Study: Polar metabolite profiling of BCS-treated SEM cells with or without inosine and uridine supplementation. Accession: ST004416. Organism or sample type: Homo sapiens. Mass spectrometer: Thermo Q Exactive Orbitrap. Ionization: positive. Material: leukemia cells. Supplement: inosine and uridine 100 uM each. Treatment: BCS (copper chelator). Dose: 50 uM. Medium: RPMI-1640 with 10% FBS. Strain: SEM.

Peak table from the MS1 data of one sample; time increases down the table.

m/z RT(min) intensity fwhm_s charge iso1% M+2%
705.938 14.91 4.1e4 23 - - -
993.905 14.93 5.4e4 36 - - -
621.067 14.99 6.0e4 35 - - -
712.361 15.01 4.3e4 19 - - -
709.646 15.03 9.2e4 40 - - -
391.960 15.03 5.3e4 157 - - -
430.000 15.07 2.7e5 22 1 16 -
434.955 15.07 1.7e5 21 1 18 -
456.937 15.12 1.1e5 22 - - -
714.809 15.12 4.0e4 7 - - -
450.930 15.14 1.1e5 19 - - -
249.108 15.14 8.5e4 5 - - -
160.076 15.14 7.4e4 94 - - -
714.642 15.14 6.3e4 13 - - -
554.905 15.16 5.0e4 22 - - -
621.192 15.20 1.4e5 10 - - -
827.753 15.20 4.3e4 34 - - -
706.081 15.24 4.2e4 15 - - -
712.220 15.26 6.8e4 11 - - -
247.087 15.42 3.9e4 40 - - -
712.007 15.46 4.8e4 10 - - -
116.045 15.48 7.2e4 47 - - -
714.726 15.50 4.8e4 13 - - -
256.227 15.50 4.3e4 165 - - -
618.197 15.52 8.2e4 24 - - -
706.224 15.54 4.2e4 32 - - -
712.077 15.56 6.9e4 23 - - -
152.057 15.56 4.3e4 160 - - -
799.999 15.56 3.9e4 28 - - -
134.056 15.58 7.4e4 49 - - -
383.217 15.58 3.9e4 180 - - -
198.112 15.58 3.8e4 151 - - -
294.115 15.60 4.1e4 165 - - -
249.108 15.64 4.6e5 5 - - -
185.092 15.64 3.9e5 10 - - -
166.071 15.64 2.0e5 10 - - -
258.110 15.64 6.1e4 10 - - -
165.051 15.64 3.9e4 192 - - -
798.997 15.66 1.1e5 27 - - -
711.864 15.68 5.9e4 13 - - -
